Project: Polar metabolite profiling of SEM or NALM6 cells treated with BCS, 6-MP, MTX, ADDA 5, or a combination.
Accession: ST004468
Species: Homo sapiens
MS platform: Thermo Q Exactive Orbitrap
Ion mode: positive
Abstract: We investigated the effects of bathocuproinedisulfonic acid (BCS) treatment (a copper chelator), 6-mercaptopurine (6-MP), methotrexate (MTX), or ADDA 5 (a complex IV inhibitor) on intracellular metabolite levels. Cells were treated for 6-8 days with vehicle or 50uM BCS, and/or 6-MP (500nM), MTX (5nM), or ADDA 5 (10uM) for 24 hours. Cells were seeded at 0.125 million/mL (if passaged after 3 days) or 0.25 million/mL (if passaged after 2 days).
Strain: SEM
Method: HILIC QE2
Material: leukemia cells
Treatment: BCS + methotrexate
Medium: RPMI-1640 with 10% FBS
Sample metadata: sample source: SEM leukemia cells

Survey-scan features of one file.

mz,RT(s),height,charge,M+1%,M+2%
76.039,349,1.3e6,-,-,-
285.073,349,1.3e6,1,12,-
82.053,349,1.1e6,-,-,-
98.048,349,9.9e5,-,-,-
245.076,349,6.6e5,-,-,-
124.051,349,6.5e5,-,-,-
99.068,349,6.3e5,-,-,-
417.103,349,4.6e5,-,-,-
269.076,349,3.8e5,-,-,-
108.056,349,3.1e5,-,-,-
125.093,349,2.7e5,-,-,-
270.090,349,2.6e5,-,-,-
135.079,349,2.3e5,-,-,-
179.064,349,2.2e5,-,-,-
126.087,349,1.9e5,-,-,-
179.027,349,1.6e5,-,-,-
433.331,349,1.5e5,-,-,-
301.048,350,1.6e6,1,19,-
168.011,350,1.2e6,-,-,-
245.065,350,1.1e6,-,-,-
141.085,350,5.7e5,-,-,-
275.087,350,5.5e5,-,-,-
359.108,350,5.1e5,-,-,-
319.020,350,5.0e5,-,-,-
243.097,350,4.5e5,-,-,-
144.982,350,4.2e5,-,-,-
271.038,350,4.2e5,-,-,-
335.106,350,1.7e5,-,-,-
364.989,352,8.7e5,-,-,-
207.076,352,6.7e5,-,-,-
136.039,352,6.5e5,-,-,-
399.103,352,5.6e5,-,-,-
413.082,352,2.7e5,-,-,-
150.086,352,2.5e5,-,-,-
385.087,352,2.4e5,-,-,-
230.066,352,2.0e5,-,-,-
135.080,352,2.0e5,-,-,-
105.045,352,1.8e5,-,-,-
252.098,353,1.7e5,-,-,-
139.098,354,1.8e6,-,-,-
165.114,354,1.8e6,-,-,-
115.050,354,1.4e6,-,-,-
115.087,354,1.3e6,-,-,-
112.051,354,1.3e6,-,-,-
117.066,354,1.1e6,-,-,-
114.066,354,9.7e5,-,-,-
107.060,354,9.3e5,-,-,-
167.129,354,7.6e5,-,-,-
144.077,354,5.7e5,-,-,-
180.124,354,4.4e5,-,-,-
114.103,354,4.3e5,-,-,-
152.118,354,4.2e5,-,-,-
144.113,354,4.1e5,-,-,-
111.079,354,3.4e5,-,-,-
180.096,354,3.0e5,-,-,-
179.129,354,2.9e5,-,-,-
138.086,354,2.8e5,-,-,-
143.101,354,2.3e5,-,-,-
113.107,354,2.2e5,-,-,-
141.114,354,2.2e5,-,-,-
171.124,354,2.2e5,-,-,-
157.109,354,1.7e5,-,-,-
384.085,354,1.6e5,-,-,-
263.076,356,1.3e6,1,14,-
231.135,356,3.6e5,-,-,-
233.151,356,3.0e5,-,-,-
210.135,356,2.7e5,-,-,-
249.146,356,2.2e5,-,-,-
133.105,357,1.8e6,1,8,-
138.116,357,5.6e5,-,-,-
110.060,359,1.8e5,-,-,-
162.076,360,3.4e5,-,-,-
154.098,362,1.7e6,-,-,-
113.071,362,1.7e6,-,-,-
166.109,362,1.5e6,-,-,-
196.119,362,1.3e6,1,11,-
155.093,362,1.2e6,-,-,-
126.066,362,1.0e6,-,-,-
128.082,362,9.6e5,-,-,-
169.108,362,9.5e5,-,-,-
127.087,362,9.1e5,-,-,-
102.066,362,8.5e5,-,-,-
197.103,362,8.3e5,-,-,-
170.093,362,7.5e5,-,-,-
177.114,362,6.0e5,-,-,-
141.077,362,5.5e5,-,-,-
194.104,362,5.2e5,-,-,-
145.097,362,5.2e5,-,-,-
89.071,362,5.1e5,-,-,-
205.108,362,3.8e5,-,-,-
185.103,362,3.6e5,-,-,-
199.119,362,3.4e5,-,-,-
218.104,362,3.4e5,-,-,-
156.113,362,3.4e5,-,-,-
195.124,362,3.3e5,-,-,-
172.072,362,2.9e5,-,-,-
171.088,362,2.8e5,-,-,-
130.061,362,2.8e5,-,-,-
235.130,362,2.7e5,-,-,-
234.135,362,2.7e5,-,-,-
236.114,362,2.6e5,-,-,-
124.123,362,2.5e5,-,-,-
238.130,362,2.4e5,-,-,-
157.097,362,2.3e5,-,-,-
98.060,362,2.3e5,-,-,-
212.114,362,2.2e5,-,-,-
209.140,362,2.2e5,-,-,-
261.146,362,2.1e5,-,-,-
169.072,362,2.0e5,-,-,-
245.151,362,1.8e5,-,-,-
146.092,362,1.8e5,-,-,-
218.140,362,1.6e5,-,-,-
141.102,362,1.5e5,-,-,-
111.067,363,1.5e6,-,-,-
130.098,363,7.9e5,-,-,-
84.056,363,6.1e5,-,-,-
75.055,363,5.0e5,-,-,-
295.049,363,2.5e5,-,-,-
209.092,363,1.6e5,-,-,-
283.038,365,8.6e5,-,-,-
253.082,365,4.5e5,-,-,-
788.615,365,4.5e5,-,-,-
419.964,365,2.8e5,-,-,-
561.074,365,2.5e5,-,-,-
591.085,365,1.7e5,-,-,-
168.096,366,2.6e5,-,-,-
196.156,366,1.6e5,-,-,-
124.083,368,1.8e6,-,-,-
76.039,368,1.1e6,-,-,-
101.035,368,1.0e6,-,-,-
100.087,368,1.0e6,-,-,-
225.087,368,9.3e5,-,-,-
213.087,368,8.1e5,1,25,-
97.064,368,6.0e5,-,-,-
86.084,368,5.5e5,-,-,-
72.068,368,4.9e5,-,-,-
331.113,368,4.9e5,-,-,-
96.068,368,4.9e5,-,-,-
760.583,368,4.7e5,1,56,-
96.056,368,4.2e5,-,-,-
173.056,368,3.9e5,-,-,-
351.010,368,3.9e5,-,-,-
361.123,368,3.7e5,-,-,-
84.064,368,2.2e5,-,-,-
71.060,368,2.0e5,-,-,-
299.123,368,2.0e5,-,-,-
306.081,368,1.8e5,-,-,-
70.065,368,1.7e5,-,-,-
140.071,368,1.6e5,-,-,-
434.935,368,1.5e5,-,-,-
119.082,369,1.7e6,-,-,-
262.092,369,1.7e6,-,-,-
216.087,369,1.6e6,-,-,-
199.108,369,1.2e6,-,-,-
87.055,369,1.1e6,-,-,-
99.092,369,6.5e5,-,-,-
130.159,369,6.0e5,-,-,-
99.068,369,5.7e5,-,-,-
124.094,369,3.7e5,-,-,-
246.123,369,3.6e5,-,-,-
80.050,369,2.6e5,-,-,-
172.060,369,2.5e5,-,-,-
325.103,369,2.4e5,-,-,-
198.076,369,2.2e5,-,-,-
516.038,369,2.2e5,-,-,-
239.139,369,2.2e5,-,-,-
154.117,369,2.0e5,-,-,-
118.065,369,1.9e5,-,-,-
277.103,369,1.9e5,-,-,-
227.103,369,1.9e5,-,-,-
228.098,369,1.5e5,-,-,-
152.016,371,3.2e5,-,-,-
162.090,371,2.0e5,-,-,-
184.072,371,1.6e5,-,-,-
82.065,371,1.6e5,-,-,-
124.091,372,1.4e6,-,-,-
155.093,372,1.1e6,-,-,-
190.109,372,1.1e6,1,14,-
150.103,372,1.0e6,-,-,-
193.109,372,8.6e5,-,-,-
175.098,372,7.6e5,-,-,-
208.119,372,6.4e5,-,-,-
164.093,372,6.3e5,-,-,-
168.113,372,6.2e5,-,-,-
182.093,372,5.5e5,-,-,-
164.082,372,5.1e5,-,-,-
191.093,372,5.1e5,-,-,-
99.068,372,4.9e5,-,-,-
206.104,372,4.8e5,-,-,-
207.124,372,4.7e5,-,-,-
150.066,372,4.3e5,-,-,-
232.119,372,4.3e5,-,-,-
168.077,372,4.1e5,-,-,-
189.114,372,4.0e5,-,-,-
178.098,372,3.8e5,-,-,-
136.051,372,3.6e5,-,-,-
209.103,372,3.5e5,-,-,-
217.119,372,3.5e5,-,-,-
187.098,372,3.4e5,-,-,-
135.067,372,3.4e5,-,-,-
